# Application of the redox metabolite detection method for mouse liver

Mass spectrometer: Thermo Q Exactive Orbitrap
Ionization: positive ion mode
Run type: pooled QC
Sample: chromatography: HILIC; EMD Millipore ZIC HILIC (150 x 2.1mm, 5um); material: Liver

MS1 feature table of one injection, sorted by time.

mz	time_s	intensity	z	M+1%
183.138	251	2.6e4	-	-
219.134	252	2.3e5	-	-
269.101	252	1.4e5	-	-
415.211	252	9.8e4	-	-
877.804	252	9.0e4	-	-
134.027	252	7.6e4	-	-
245.113	252	6.9e4	-	-
496.939	252	6.8e4	-	-
275.015	252	4.8e4	-	-
450.934	252	3.6e4	-	-
254.994	252	3.5e4	-	-
154.086	252	2.8e4	-	-
162.076	252	2.7e4	-	-
902.816	254	1.8e5	-	-
874.785	254	1.0e5	-	-
852.888	254	6.4e4	-	-
808.738	254	5.9e4	-	-
220.027	254	4.8e4	-	-
230.140	254	4.6e4	-	-
305.303	254	4.3e4	-	-
160.133	254	3.8e4	-	-
460.269	254	3.6e4	-	-
199.108	254	3.4e4	-	-
226.097	254	3.2e4	-	-
372.078	254	3.2e4	-	-
191.068	254	3.1e4	-	-
317.149	254	2.9e4	-	-
202.107	255	7.7e4	-	-
630.049	255	5.7e4	-	-
205.137	255	4.1e4	-	-
200.201	255	3.4e4	-	-
153.127	255	2.5e4	-	-
371.315	257	1.2e5	-	-
252.108	257	4.1e4	-	-
824.768	257	4.0e4	-	-
319.284	257	3.3e4	-	-
105.954	257	3.0e4	-	-
242.284	257	2.8e4	-	-
864.799	257	2.7e4	-	-
213.149	257	2.2e4	-	-
362.211	258	5.4e4	-	-
157.097	258	3.9e4	-	-
449.367	258	3.8e4	-	-
846.753	258	3.3e4	-	-
191.128	258	3.1e4	-	-
225.196	258	3.1e4	-	-
850.784	260	8.2e4	-	-
858.896	260	4.7e4	-	-
849.772	260	4.6e4	-	-
274.165	260	4.5e4	-	-
184.097	260	3.5e4	-	-
306.300	260	3.5e4	-	-
712.644	260	3.3e4	-	-
242.100	261	2.2e5	-	-
901.803	261	5.1e4	-	-
905.834	261	4.3e4	-	-
535.265	261	4.2e4	-	-
127.075	261	4.0e4	-	-
804.552	261	3.7e4	-	-
213.052	261	3.4e4	-	-
837.771	261	3.2e4	-	-
155.118	261	3.1e4	-	-
621.439	261	3.1e4	-	-
782.720	261	3.0e4	-	-
416.214	263	3.5e4	-	-
215.139	264	5.3e4	-	-
215.103	264	4.7e4	-	-
834.754	264	4.4e4	-	-
130.050	264	3.5e4	-	-
179.128	264	2.9e4	-	-
109.101	264	2.9e4	-	-
862.783	264	2.8e4	-	-
337.144	264	2.3e4	-	-
157.170	266	2.0e5	-	-
203.103	266	8.2e4	-	-
278.269	266	4.9e4	-	-
810.752	266	3.9e4	-	-
768.705	266	3.0e4	-	-
329.159	266	3.0e4	-	-
624.236	266	2.9e4	-	-
288.253	266	2.8e4	-	-
289.055	267	1.8e5	1	14
284.197	267	8.9e4	-	-
851.787	267	4.1e4	-	-
297.181	267	3.8e4	-	-
354.285	267	3.8e4	-	-
118.086	267	3.3e4	-	-
408.368	267	3.2e4	-	-
355.116	267	3.1e4	-	-
546.464	267	2.9e4	-	-
333.300	267	2.9e4	-	-
126.066	267	2.6e4	-	-
143.082	269	1.1e5	-	-
246.145	269	4.8e4	-	-
684.612	269	4.5e4	-	-
388.394	269	4.1e4	-	-
173.154	269	3.7e4	-	-
760.219	269	3.5e4	-	-
334.113	269	3.1e4	-	-
821.741	269	2.9e4	-	-
